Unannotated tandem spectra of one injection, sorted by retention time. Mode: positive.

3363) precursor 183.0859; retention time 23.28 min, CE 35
mz[68.9717]=4,mz[86.9101]=1,mz[98.9120]=2,mz[104.9482]=1,mz[111.0153]=3,mz[123.0275]=1,mz[129.0150]=10,mz[137.1127]=2,mz[141.9109]=13,mz[146.9978]=53,mz[164.8836]=100,mz[166.0514]=5

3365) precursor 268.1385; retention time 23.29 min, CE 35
mz[88.9456]=15,mz[136.0557]=79,mz[149.8536]=18,mz[169.9914]=34,mz[182.0038]=20,mz[201.1835]=12,mz[205.9621]=10,mz[208.9179]=69,mz[212.1452]=21,mz[222.0639]=53,mz[223.0339]=69,mz[247.7494]=19,mz[250.1375]=100,mz[250.9577]=89

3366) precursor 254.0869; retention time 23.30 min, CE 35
mz[176.0979]=5,mz[180.1654]=3,mz[193.9073]=6,mz[205.9368]=15,mz[209.0523]=3,mz[210.1263]=20,mz[212.2523]=8,mz[213.1044]=3,mz[218.2565]=34,mz[218.9897]=50,mz[224.2742]=3,mz[226.0037]=4,mz[236.0210]=63,mz[236.8494]=100

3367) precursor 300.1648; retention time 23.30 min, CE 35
mz[106.9559]=8,mz[121.0944]=8,mz[136.0983]=11,mz[199.1212]=10,mz[202.0288]=19,mz[253.9231]=12,mz[255.0361]=19,mz[256.1862]=11,mz[269.0927]=13,mz[282.0415]=55,mz[282.9783]=41,mz[284.0574]=11,mz[286.0903]=100,mz[290.9947]=14

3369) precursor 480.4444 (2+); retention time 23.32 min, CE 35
mz[308.1869]=14,mz[309.2247]=35,mz[317.3948]=15,mz[319.2910]=20,mz[348.2858]=25,mz[349.2645]=23,mz[371.7608]=23,mz[390.2297]=20,mz[419.7999]=24,mz[433.9567]=30,mz[462.0249]=100,mz[463.1951]=22,mz[616.1232]=19,mz[617.1243]=67

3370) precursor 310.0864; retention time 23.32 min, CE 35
mz[130.0271]=10,mz[130.9982]=5,mz[146.0379]=2,mz[163.9627]=25,mz[180.9208]=100,mz[235.0456]=16,mz[244.8833]=4,mz[250.7668]=2,mz[263.9063]=2,mz[272.2281]=5,mz[277.9781]=7,mz[292.0419]=14,mz[293.0630]=1,mz[300.9881]=8

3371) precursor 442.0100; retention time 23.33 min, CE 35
mz[131.8805]=34,mz[146.0681]=22,mz[148.9438]=30,mz[256.3118]=34,mz[269.0808]=18,mz[281.0876]=26,mz[293.9316]=17,mz[295.1943]=23,mz[370.0700]=90,mz[382.2798]=19,mz[396.0649]=75,mz[413.2443]=37,mz[423.7113]=75,mz[424.3339]=100

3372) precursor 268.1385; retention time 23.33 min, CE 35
mz[135.9672]=100,mz[149.9534]=16,mz[151.1531]=19,mz[169.9563]=59,mz[182.0304]=37,mz[196.0660]=15,mz[208.8851]=42,mz[222.0504]=29,mz[223.0353]=35,mz[225.9232]=14,mz[227.0354]=31,mz[240.1004]=22,mz[250.0933]=92,mz[251.0315]=94

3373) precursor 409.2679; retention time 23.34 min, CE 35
mz[147.0543]=15,mz[239.1350]=19,mz[255.0873]=15,mz[260.9142]=12,mz[273.3304]=25,mz[278.3011]=12,mz[293.1364]=16,mz[320.1724]=17,mz[337.0884]=27,mz[349.7729]=35,mz[363.0299]=62,mz[373.4435]=11,mz[391.1063]=100,mz[392.1592]=29

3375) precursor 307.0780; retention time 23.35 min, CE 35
mz[129.9538]=100,mz[143.9729]=4,mz[164.0676]=13,mz[173.9614]=12,mz[175.0000]=6,mz[176.0996]=32,mz[202.9654]=6,mz[247.2423]=5,mz[257.1836]=8,mz[261.1011]=19,mz[266.0288]=5,mz[271.1187]=10,mz[288.1392]=18,mz[289.0753]=50

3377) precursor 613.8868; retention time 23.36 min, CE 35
mz[309.0558]=2,mz[355.1171]=100,mz[356.1129]=2,mz[357.0671]=3,mz[363.9215]=2,mz[434.1097]=3,mz[438.2119]=3,mz[439.0856]=4,mz[467.2238]=6,mz[484.1227]=91,mz[485.0935]=25,mz[538.0972]=4,mz[595.0768]=23,mz[596.4318]=10

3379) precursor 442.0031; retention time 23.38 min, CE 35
mz[262.1135]=26,mz[280.2394]=52,mz[336.9205]=92,mz[338.1126]=58,mz[351.1990]=65,mz[352.1404]=35,mz[368.0521]=46,mz[370.1089]=100,mz[383.8636]=49,mz[395.7231]=52,mz[396.3603]=61,mz[406.0112]=81,mz[423.1963]=73,mz[424.2118]=80

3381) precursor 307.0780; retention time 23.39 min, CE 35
mz[129.8826]=100,mz[164.0051]=22,mz[173.8334]=7,mz[175.1559]=10,mz[176.1035]=32,mz[235.2182]=9,mz[242.7422]=34,mz[261.0086]=29,mz[265.0245]=9,mz[271.1240]=10,mz[288.2067]=25,mz[289.1465]=34,mz[298.0242]=27,mz[298.6794]=74

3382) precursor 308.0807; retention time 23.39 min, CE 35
mz[129.9224]=94,mz[130.9355]=5,mz[161.9883]=25,mz[165.1333]=2,mz[176.0761]=2,mz[178.9521]=100,mz[198.0635]=2,mz[233.0956]=21,mz[245.1970]=3,mz[261.9745]=3,mz[272.2775]=3,mz[290.1925]=20,mz[291.1379]=2,mz[298.9531]=24

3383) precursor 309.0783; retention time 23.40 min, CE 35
mz[127.0310]=5,mz[129.9394]=100,mz[131.0593]=7,mz[163.9947]=6,mz[179.0549]=16,mz[180.0457]=8,mz[188.0796]=6,mz[232.9348]=5,mz[262.9941]=8,mz[270.8538]=9,mz[276.8929]=13,mz[290.2682]=5,mz[291.1568]=12,mz[299.8390]=32

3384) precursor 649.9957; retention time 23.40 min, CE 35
mz[303.2203]=100,mz[534.3209]=56,mz[547.4842]=65,mz[632.4507]=56

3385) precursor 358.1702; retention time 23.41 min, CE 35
mz[114.9866]=1,mz[130.0512]=3,mz[132.0810]=3,mz[147.9709]=15,mz[149.1089]=1,mz[150.0210]=2,mz[160.0607]=8,mz[177.9826]=73,mz[180.1510]=1,mz[196.0216]=100,mz[253.1578]=1,mz[294.9527]=4,mz[298.2993]=2,mz[339.8316]=3

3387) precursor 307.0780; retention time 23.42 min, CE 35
mz[129.9613]=100,mz[130.9848]=5,mz[161.9908]=4,mz[164.1246]=7,mz[170.0108]=6,mz[178.9867]=23,mz[180.0729]=6,mz[188.0551]=10,mz[233.0556]=5,mz[263.1050]=5,mz[270.7803]=14,mz[278.1250]=3,mz[291.1273]=8,mz[299.8354]=46

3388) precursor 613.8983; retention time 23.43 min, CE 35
mz[300.1782]=6,mz[354.9976]=64,mz[355.8672]=8,mz[427.0796]=4,mz[455.0067]=4,mz[466.1199]=8,mz[484.2062]=100,mz[484.8963]=9,mz[485.6567]=5,mz[512.5580]=8,mz[538.1630]=4,mz[566.3359]=4,mz[569.0485]=4,mz[595.1115]=23

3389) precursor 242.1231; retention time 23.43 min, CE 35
mz[83.8917]=16,mz[126.0238]=51,mz[129.0664]=10,mz[151.8437]=19,mz[182.9751]=49,mz[196.0404]=62,mz[197.1012]=30,mz[200.1665]=17,mz[201.0857]=12,mz[206.1209]=19,mz[207.0885]=10,mz[214.0540]=38,mz[224.1151]=100,mz[225.0822]=25

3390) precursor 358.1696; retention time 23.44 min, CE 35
mz[115.0198]=2,mz[116.8718]=1,mz[129.9521]=3,mz[132.1418]=3,mz[148.0817]=10,mz[149.9687]=2,mz[151.8197]=1,mz[160.0395]=9,mz[178.0428]=68,mz[196.1411]=100,mz[294.8311]=5,mz[298.1935]=4,mz[339.7145]=3,mz[340.4117]=13

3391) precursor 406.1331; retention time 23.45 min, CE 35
mz[179.9530]=4,mz[180.9955]=22,mz[227.0164]=100,mz[242.8491]=8,mz[244.1590]=18,mz[246.1565]=5,mz[307.7267]=6,mz[319.1105]=5,mz[324.3428]=5,mz[360.1401]=4,mz[361.0529]=19,mz[362.0913]=6,mz[363.7980]=4,mz[388.2309]=6

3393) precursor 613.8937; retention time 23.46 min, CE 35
mz[355.1683]=92,mz[356.2257]=4,mz[409.2099]=11,mz[416.4675]=4,mz[424.3572]=7,mz[466.1525]=6,mz[467.3911]=6,mz[484.1752]=100,mz[485.2289]=31,mz[495.9721]=5,mz[538.3571]=12,mz[543.5115]=7,mz[595.2079]=29,mz[596.0728]=9

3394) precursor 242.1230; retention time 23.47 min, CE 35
mz[126.0441]=27,mz[163.9311]=13,mz[178.0584]=9,mz[180.1701]=11,mz[182.1082]=22,mz[183.1322]=48,mz[194.0247]=8,mz[196.0267]=75,mz[197.2301]=18,mz[201.0064]=26,mz[206.2124]=17,mz[207.1171]=8,mz[224.0632]=100,mz[224.9400]=20

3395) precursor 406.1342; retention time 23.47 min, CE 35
mz[138.0643]=4,mz[144.9987]=6,mz[181.0841]=18,mz[227.0388]=100,mz[244.1801]=6,mz[259.1421]=4,mz[277.1979]=6,mz[303.2024]=3,mz[325.1772]=4,mz[346.1488]=5,mz[361.2635]=3,mz[363.3049]=3,mz[375.8518]=4,mz[388.0836]=7

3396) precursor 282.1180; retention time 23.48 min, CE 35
mz[149.9629]=100,mz[156.1409]=11,mz[174.1303]=18,mz[191.9563]=16,mz[200.0139]=79,mz[222.1034]=15,mz[236.1490]=59,mz[237.1588]=13,mz[237.9423]=10,mz[245.8276]=24,mz[254.0565]=19,mz[264.0561]=68,mz[266.0742]=50,mz[273.1215]=13

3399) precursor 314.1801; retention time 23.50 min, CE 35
mz[106.9534]=35,mz[132.0062]=10,mz[134.8846]=21,mz[182.9676]=13,mz[260.9767]=10,mz[268.8809]=43,mz[271.1836]=10,mz[273.0185]=4,mz[278.1747]=11,mz[279.0127]=36,mz[286.2543]=10,mz[296.3049]=100,mz[297.1888]=16,mz[300.1506]=5

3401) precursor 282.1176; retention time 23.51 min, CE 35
mz[149.9982]=49,mz[173.9569]=23,mz[191.9242]=19,mz[196.1301]=10,mz[197.1638]=11,mz[199.8887]=96,mz[200.9304]=10,mz[222.0531]=14,mz[235.9601]=41,mz[237.2360]=16,mz[254.0047]=10,mz[264.1592]=100,mz[266.0085]=79,mz[267.0601]=11

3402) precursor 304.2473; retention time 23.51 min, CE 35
mz[142.0049]=24,mz[170.9729]=5,mz[172.0012]=22,mz[223.1034]=4,mz[243.2103]=5,mz[258.0152]=25,mz[259.1362]=14,mz[260.2098]=8,mz[261.0150]=3,mz[263.0296]=9,mz[285.0723]=4,mz[286.0927]=100,mz[287.0675]=66,mz[295.2856]=7

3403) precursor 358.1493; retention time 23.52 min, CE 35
mz[114.9480]=2,mz[117.0445]=2,mz[131.9875]=3,mz[148.0706]=14,mz[150.1522]=4,mz[151.9757]=1,mz[160.0726]=9,mz[178.0001]=76,mz[179.1339]=1,mz[195.9512]=100,mz[294.8258]=2,mz[298.0525]=5,mz[330.1036]=1,mz[340.2635]=15

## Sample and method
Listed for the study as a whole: Petroselinum crispum, blank sample
MS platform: LTQ-FT (Thermo Fisher Scientific)
Run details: cultivar: Paramount; organism: Petroselinum crispum; tissue: shoot
Data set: LC-MS analysis of parsley
